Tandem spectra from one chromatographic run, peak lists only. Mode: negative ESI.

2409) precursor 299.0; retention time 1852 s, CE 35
253.0=999

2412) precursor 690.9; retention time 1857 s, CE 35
613.1=156 | 622.7=59 | 631.9=52 | 637.1=102 | 644.8=653 | 647.0=305 | 653.9=262 | 654.9=254 | 669.5=89 | 672.5=999 | 673.3=127

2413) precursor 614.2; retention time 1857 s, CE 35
544.3=314 | 552.8=73 | 567.8=267 | 568.7=77 | 570.8=229 | 577.7=334 | 583.3=190 | 585.6=128 | 590.6=197 | 594.4=152 | 595.8=999 | 596.8=284 | 598.9=134

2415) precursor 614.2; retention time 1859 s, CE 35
393.9=118 | 468.0=209 | 484.1=477 | 523.8=179 | 545.7=615 | 567.6=603 | 586.6=170 | 596.9=427 | 605.8=999

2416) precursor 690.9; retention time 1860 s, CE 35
288.0=198 | 600.6=276 | 645.0=243 | 646.8=63 | 659.1=138 | 661.8=277 | 662.5=82 | 667.8=540 | 668.9=153 | 672.7=264 | 673.9=279 | 682.4=999 | 691.0=263

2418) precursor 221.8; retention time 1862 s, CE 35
177.1=80 | 177.9=280 | 185.8=70 | 203.9=999 | 205.0=66 | 207.0=84 | 221.8=34

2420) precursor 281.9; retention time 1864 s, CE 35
235.9=999 | 238.1=44 | 253.8=40 | 264.0=146 | 267.0=39

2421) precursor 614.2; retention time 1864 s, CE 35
526.9=119 | 530.5=999 | 546.1=381 | 555.9=150 | 566.7=118 | 568.0=149 | 570.1=591 | 591.0=289 | 596.0=607 | 605.3=505

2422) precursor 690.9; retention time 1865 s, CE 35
598.9=199 | 630.7=227 | 643.7=116 | 645.1=117 | 667.8=410 | 672.6=999 | 677.1=334 | 681.9=333

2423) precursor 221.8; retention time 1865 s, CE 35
162.1=35 | 176.1=110 | 178.1=76 | 203.9=999 | 206.8=32 | 222.1=32

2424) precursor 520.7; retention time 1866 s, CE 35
283.3=449 | 424.5=430 | 429.3=188 | 436.9=171 | 458.8=734 | 475.5=666 | 476.6=528 | 483.6=468 | 497.2=626 | 503.1=999

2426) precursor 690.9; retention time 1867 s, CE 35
644.8=999 | 670.2=171 | 674.4=422 | 681.2=190

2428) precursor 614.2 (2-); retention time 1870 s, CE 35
311.5=131 | 331.1=366 | 340.0=220 | 519.3=150 | 523.8=674 | 526.0=73 | 529.2=249 | 550.0=180 | 550.7=445 | 551.8=108 | 567.9=342 | 568.5=55 | 569.8=144 | 571.4=60 | 590.6=999 | 595.7=178 | 596.3=381 | 607.3=126 | 826.6=73

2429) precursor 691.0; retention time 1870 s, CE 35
583.2=388 | 596.9=149 | 625.9=423 | 631.9=218 | 640.2=603 | 646.6=868 | 663.9=447 | 672.6=999 | 673.2=470 | 675.6=341 | 681.5=302 | 682.7=374 | 690.7=409

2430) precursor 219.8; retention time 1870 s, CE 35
129.6=33 | 135.1=34 | 145.3=47 | 175.9=135 | 201.4=418 | 202.0=999 | 204.9=270 | 219.7=93

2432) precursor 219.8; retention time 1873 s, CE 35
123.0=56 | 128.1=43 | 135.9=87 | 145.1=62 | 159.9=41 | 173.9=88 | 175.1=93 | 175.8=130 | 178.0=40 | 181.9=71 | 201.2=724 | 201.9=999 | 204.1=44 | 204.9=258 | 219.7=156

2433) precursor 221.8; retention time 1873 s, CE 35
177.1=31 | 177.9=79 | 180.0=40 | 184.0=107 | 184.8=46 | 203.8=999 | 206.9=76 | 222.0=168

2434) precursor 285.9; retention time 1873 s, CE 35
195.3=49 | 239.9=999 | 241.9=153 | 247.9=33 | 250.3=75 | 257.5=39

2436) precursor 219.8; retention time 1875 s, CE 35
123.8=36 | 174.1=43 | 175.9=120 | 201.2=325 | 201.9=999 | 203.2=38 | 219.9=87

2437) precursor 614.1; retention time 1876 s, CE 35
307.8=339 | 399.9=142 | 541.0=446 | 546.1=96 | 551.6=999 | 552.8=222 | 553.9=81 | 560.2=404 | 568.0=932 | 568.8=201 | 569.7=725 | 570.9=228 | 592.5=252 | 595.3=563 | 596.9=505 | 605.2=136

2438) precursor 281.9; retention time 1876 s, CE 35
236.0=999 | 236.9=36 | 238.1=76 | 245.9=137 | 258.9=34 | 263.8=106

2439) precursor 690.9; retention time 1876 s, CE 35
590.8=583 | 628.7=905 | 633.2=191 | 644.2=216 | 646.4=259 | 655.4=385 | 673.1=403 | 682.2=999

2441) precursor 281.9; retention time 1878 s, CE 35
236.0=999 | 238.1=74 | 246.0=96 | 263.7=73

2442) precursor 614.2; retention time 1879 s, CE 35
491.1=303 | 523.4=322 | 525.2=105 | 539.9=159 | 567.6=157 | 569.8=130 | 570.5=67 | 577.9=120 | 592.7=851 | 595.6=317 | 597.1=999 | 614.2=335

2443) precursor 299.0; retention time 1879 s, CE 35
253.1=999 | 255.1=36 | 281.2=57

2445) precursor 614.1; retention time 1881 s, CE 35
309.3=189 | 426.3=381 | 477.9=87 | 542.8=200 | 570.9=75 | 576.6=521 | 586.7=248 | 590.3=827 | 595.8=999 | 596.8=396 | 614.4=242

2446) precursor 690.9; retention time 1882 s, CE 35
633.1=999 | 634.7=154 | 645.0=407 | 647.1=104 | 647.8=268 | 655.1=113 | 659.3=99 | 660.8=244 | 672.7=79 | 673.9=278 | 677.1=148 | 682.4=109

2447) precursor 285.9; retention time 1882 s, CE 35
239.9=999 | 241.2=41 | 242.0=42 | 247.6=38 | 250.0=31 | 267.1=32 | 268.0=76

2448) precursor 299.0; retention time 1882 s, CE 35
253.1=999 | 255.0=127

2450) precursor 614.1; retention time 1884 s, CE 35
539.0=161 | 546.8=135 | 555.1=145 | 568.0=445 | 569.2=80 | 577.9=410 | 584.1=146 | 595.9=788 | 596.6=257 | 598.7=188 | 600.8=999 | 604.9=440

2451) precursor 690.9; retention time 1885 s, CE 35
481.3=127 | 616.8=318 | 620.4=809 | 644.9=662 | 645.8=452 | 646.6=702 | 647.8=231 | 672.7=999 | 681.9=372

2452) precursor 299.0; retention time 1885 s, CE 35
253.1=999 | 255.1=39 | 281.2=45

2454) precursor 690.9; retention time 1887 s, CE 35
557.3=120 | 575.4=297 | 592.9=324 | 599.0=520 | 623.3=159 | 631.3=629 | 655.0=582 | 669.4=205 | 672.8=999 | 673.4=550 | 681.3=174 | 682.4=642

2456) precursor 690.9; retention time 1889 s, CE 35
551.0=55 | 559.3=79 | 576.5=108 | 602.6=63 | 634.4=69 | 644.8=77 | 646.4=999 | 672.5=102 | 690.9=79

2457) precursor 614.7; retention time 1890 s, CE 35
468.8=209 | 523.1=156 | 523.7=592 | 540.7=120 | 556.8=124 | 569.0=590 | 571.3=134 | 587.8=264 | 591.4=196 | 592.4=216 | 595.9=66 | 596.9=739 | 597.8=92 | 605.7=999

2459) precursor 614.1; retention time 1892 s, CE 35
498.2=191 | 517.9=762 | 530.9=158 | 541.8=999 | 553.1=194 | 561.4=442 | 567.8=220 | 569.7=599 | 586.6=537 | 590.7=713 | 595.8=788

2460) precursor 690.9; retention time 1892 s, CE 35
590.8=156 | 599.1=125 | 611.1=186 | 626.9=327 | 643.8=270 | 644.4=184 | 663.1=894 | 665.5=105 | 667.5=386 | 668.7=999 | 672.7=128 | 680.4=577 | 682.1=328

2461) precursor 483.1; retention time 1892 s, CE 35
286.4=52 | 324.0=36 | 336.8=54 | 393.0=198 | 394.8=82 | 409.8=64 | 412.7=102 | 415.1=135 | 421.9=60 | 436.8=999 | 447.3=45 | 453.5=117 | 455.0=60 | 463.0=189 | 464.9=442 | 466.2=44 | 469.0=68 | 473.9=205

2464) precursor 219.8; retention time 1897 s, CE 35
173.9=40 | 174.9=39 | 175.9=128 | 183.8=60 | 201.6=999 | 202.8=55 | 204.9=203 | 219.9=72

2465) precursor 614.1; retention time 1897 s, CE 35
282.9=447 | 456.5=108 | 466.6=442 | 529.2=560 | 540.0=999 | 545.8=771 | 549.8=835 | 569.2=409 | 585.8=315 | 590.9=263 | 591.6=415 | 595.8=276 | 614.5=211

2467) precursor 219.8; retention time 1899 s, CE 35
129.8=44 | 138.9=88 | 144.8=52 | 147.0=37 | 159.2=48 | 173.9=74 | 175.2=168 | 176.1=39 | 177.1=42 | 183.8=101 | 200.5=44 | 201.2=679 | 201.9=999 | 205.0=259 | 219.9=185

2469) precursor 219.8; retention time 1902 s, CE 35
119.3=39 | 149.1=58 | 173.1=48 | 174.0=166 | 175.2=108 | 176.0=136 | 184.0=31 | 193.1=32 | 201.2=718 | 201.9=999 | 202.9=61 | 204.9=353 | 220.2=34

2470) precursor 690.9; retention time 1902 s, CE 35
375.9=463 | 379.3=236 | 543.7=462 | 545.2=279 | 556.1=450 | 563.1=485 | 601.2=205 | 603.2=309 | 622.6=731 | 636.3=223 | 645.1=429 | 658.3=213 | 669.2=999 | 672.7=151 | 673.5=417 | 690.6=201

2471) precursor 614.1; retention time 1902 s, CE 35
524.9=223 | 539.7=195 | 555.6=75 | 556.7=159 | 567.6=999 | 569.6=906 | 585.3=283 | 590.9=433 | 591.8=147 | 594.9=355 | 596.7=135 | 599.8=225

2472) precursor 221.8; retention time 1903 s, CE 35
175.9=169 | 177.9=218 | 180.9=92 | 203.1=160 | 203.9=999 | 205.7=43 | 207.2=37 | 221.8=65

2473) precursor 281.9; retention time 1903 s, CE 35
86.9=38 | 190.4=34 | 193.9=36 | 236.0=999 | 236.8=43 | 238.1=71 | 246.0=59 | 263.9=159

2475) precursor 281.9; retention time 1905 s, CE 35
235.9=999 | 238.0=138 | 246.1=86 | 246.7=33 | 263.8=120

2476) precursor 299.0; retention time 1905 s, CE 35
253.1=999 | 263.2=47 | 281.4=41

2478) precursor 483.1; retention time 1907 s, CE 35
227.2=255 | 247.0=81 | 338.2=448 | 339.2=151 | 409.0=392 | 414.7=249 | 437.1=914 | 439.7=726 | 442.7=125 | 447.7=61 | 455.0=80 | 465.1=999 | 465.8=178

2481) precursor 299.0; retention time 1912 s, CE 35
253.1=999 | 254.9=51

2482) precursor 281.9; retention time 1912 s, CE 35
218.9=35 | 235.9=999 | 237.6=96 | 245.9=163 | 264.0=144

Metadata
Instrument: LTQ-FT (Thermo Fisher Scientific)
Sample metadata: blank injection
Title: LC-MS analysis of parsley
